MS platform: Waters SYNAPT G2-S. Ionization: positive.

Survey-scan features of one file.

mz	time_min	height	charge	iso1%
229.141	3.37	2.2e3	-	-
401.111	3.37	1.5e3	-	-
429.116	3.37	1.1e3	-	-
179.065	3.37	9.1e2	-	-
243.119	3.37	6.7e2	-	-
291.119	3.37	6.4e2	-	-
193.052	3.43	2.9e3	-	-
147.079	3.43	2.4e3	-	-
269.135	3.43	2.3e3	-	-
287.146	3.43	1.8e3	-	-
381.118	3.43	1.8e3	-	-
203.070	3.43	1.5e3	-	-
295.187	3.43	1.5e3	-	-
233.153	3.43	1.4e3	-	-
429.185	3.43	1.1e3	-	-
261.130	3.43	4.3e2	-	-
303.118	3.43	3.9e2	-	-
271.152	3.49	1.1e3	-	-
273.111	3.49	7.4e2	-	-
114.971	3.49	6.0e2	-	-
236.938	3.49	5.8e2	-	-
525.284	3.57	2.8e3	-	-
133.086	3.57	2.2e3	-	-
401.138	3.57	6.4e2	-	-
316.210	3.63	1.7e3	-	-
365.119	3.63	1.6e3	-	-
393.115	3.63	1.3e3	-	-
459.099	3.63	1.0e3	-	-
394.195	3.63	9.6e2	-	-
303.089	3.71	2.9e3	-	-
157.101	3.71	2.5e3	-	-
247.132	3.71	2.5e3	-	-
243.137	3.71	2.3e3	-	-
153.069	3.71	2.1e3	-	-
304.156	3.71	2.1e3	-	-
241.122	3.71	1.7e3	-	-
261.079	3.71	1.6e3	-	-
287.128	3.71	1.6e3	-	-
497.125	3.71	1.6e3	-	-
179.054	3.71	1.5e3	-	-
221.117	3.71	1.2e3	-	-
507.238	3.71	7.8e2	-	-
239.090	3.71	5.4e2	-	-
473.198	3.77	2.8e3	-	-
223.096	3.77	2.2e3	-	-
165.054	3.77	1.8e3	-	-
229.083	3.77	1.2e3	-	-
196.057	3.77	7.3e2	-	-
167.107	3.77	6.9e2	-	-
305.134	3.77	6.4e2	-	-
251.126	3.85	2.6e3	-	-
263.089	3.85	1.7e3	-	-
142.966	3.85	6.4e2	-	-
277.141	3.91	7.1e2	-	-
131.951	3.91	4.9e2	-	-
512.105	3.96	2.4e3	-	-
168.081	3.96	2.4e3	-	-
267.097	3.96	2.4e3	-	-
243.069	3.96	2.0e3	-	-
173.132	3.96	1.6e3	-	-
174.012	3.96	1.3e3	-	-
152.986	3.96	9.3e2	-	-
336.064	3.96	8.3e2	-	-
167.974	3.96	8.0e2	-	-
416.121	4.04	2.1e3	-	-
217.087	4.04	1.6e3	-	-
189.050	4.04	7.3e2	-	-
469.063	4.10	2.7e3	-	-
419.127	4.10	2.5e3	-	-
413.264	4.10	2.4e3	-	-
133.065	4.10	2.2e3	-	-
526.086	4.10	1.4e3	-	-
351.140	4.10	1.3e3	-	-
245.026	4.10	1.2e3	-	-
191.070	4.10	9.5e2	-	-
508.081	4.18	1.9e3	-	-
229.053	4.18	1.8e3	-	-
471.056	4.18	1.2e3	-	-
194.041	4.18	7.5e2	-	-
181.071	4.18	5.5e2	-	-
383.130	4.24	2.7e3	-	-
409.146	4.24	2.6e3	-	-
523.269	4.24	2.4e3	2	58
265.121	4.32	2.6e3	-	-
285.184	4.32	2.4e3	-	-
173.055	4.32	1.3e3	-	-
297.112	4.32	1.1e3	-	-
163.111	4.38	2.8e3	-	-
143.086	4.38	2.5e3	-	-
278.126	4.38	2.4e3	-	-
165.127	4.38	2.4e3	-	-
147.117	4.38	2.3e3	-	-
133.101	4.38	1.9e3	-	-
187.111	4.38	1.6e3	-	-
403.087	4.38	1.6e3	-	-
435.153	4.38	1.3e3	-	-
235.094	4.38	1.3e3	-	-
109.102	4.38	1.2e3	-	-
409.180	4.38	1.1e3	-	-
189.127	4.38	9.8e2	-	-
459.118	4.38	8.2e2	-	-
151.112	4.38	6.5e2	-	-
175.148	4.38	5.9e2	-	-
339.177	4.38	5.0e2	-	-
115.039	4.44	2.4e3	-	-
445.145	4.44	2.3e3	-	-
301.161	4.44	2.3e3	-	-
413.142	4.44	2.2e3	-	-
422.064	4.44	2.2e3	-	-
273.110	4.44	2.2e3	-	-
195.137	4.44	2.1e3	-	-
138.034	4.44	2.1e3	-	-
292.037	4.44	1.9e3	-	-
235.056	4.44	1.7e3	-	-
469.203	4.44	1.7e3	-	-
147.039	4.44	1.6e3	-	-
113.024	4.44	1.2e3	-	-
458.110	4.44	1.2e3	-	-
246.032	4.44	1.2e3	-	-
297.167	4.44	8.4e2	-	-
271.134	4.44	6.6e2	-	-
223.072	4.52	2.0e3	-	-
235.132	4.58	1.4e3	-	-
402.038	4.58	4.1e2	-	-
419.130	4.66	2.3e3	-	-
291.120	4.66	1.8e3	-	-
147.080	4.66	8.8e2	-	-
457.100	4.66	4.7e2	-	-
545.283	4.71	2.7e3	2	65
229.140	4.71	1.6e3	-	-
117.935	4.71	9.2e2	-	-
237.933	4.71	4.6e2	-	-
287.100	4.71	4.5e2	-	-
195.087	4.71	4.2e2	-	-
191.143	4.79	1.6e3	-	-
379.098	4.79	1.1e3	-	-
158.961	4.79	7.8e2	-	-
191.940	4.79	6.2e2	-	-
247.096	4.79	5.3e2	-	-
220.111	4.79	3.8e2	-	-
110.009	4.79	3.8e2	-	-
166.959	4.79	3.5e2	-	-
247.891	4.79	2.3e2	-	-
112.956	4.85	9.9e2	-	-
136.931	4.85	7.4e2	-	-
593.179	4.85	6.7e2	-	-
209.927	4.85	4.1e2	-	-
165.090	4.91	2.6e3	-	-
349.085	4.91	1.7e3	-	-
457.202	4.91	1.4e3	-	-
126.972	4.91	1.2e3	-	-
116.976	4.91	4.8e2	-	-
451.087	4.91	3.6e2	-	-
251.164	4.99	2.8e3	-	-
151.076	4.99	1.9e3	-	-
196.975	4.99	1.6e3	-	-
180.102	4.99	1.5e3	-	-
125.986	4.99	1.5e3	-	-
137.060	4.99	1.4e3	-	-
214.986	4.99	1.3e3	-	-
149.095	4.99	1.2e3	-	-
161.061	4.99	9.2e2	-	-
305.185	4.99	7.2e2	-	-
203.143	4.99	5.6e2	-	-
110.976	4.99	3.9e2	-	-
453.173	4.99	3.2e2	-	-
552.272	4.99	3.2e2	-	-
205.159	4.99	2.8e2	-	-
469.168	4.99	2.6e2	-	-
181.086	5.04	1.9e3	-	-
443.127	5.04	1.7e3	-	-
205.122	5.04	1.5e3	-	-
219.060	5.04	1.3e3	-	-
261.076	5.04	7.7e2	-	-
223.906	5.04	5.9e2	-	-
131.951	5.04	5.7e2	-	-
467.186	5.04	5.2e2	-	-
193.158	5.04	3.9e2	-	-
193.130	5.04	2.8e2	-	-
141.959	5.12	1.1e3	-	-
159.957	5.12	1.1e3	-	-
144.992	5.12	8.7e2	-	-
142.966	5.12	7.7e2	-	-
192.948	5.12	5.6e2	-	-
138.990	5.12	4.2e2	-	-
233.078	5.18	2.8e3	-	-
333.097	5.18	2.2e3	-	-
383.132	5.18	1.8e3	-	-
207.101	5.18	1.4e3	-	-
293.138	5.18	1.2e3	-	-
236.938	5.18	9.0e2	-	-
130.967	5.18	7.9e2	-	-
181.932	5.18	5.0e2	-	-
309.936	5.18	3.9e2	-	-
116.951	5.18	3.7e2	-	-
297.167	5.26	2.5e3	1	12
190.933	5.26	1.9e3	-	-
235.169	5.26	1.9e3	-	-
370.220	5.26	1.5e3	-	-
208.943	5.26	8.9e2	-	-
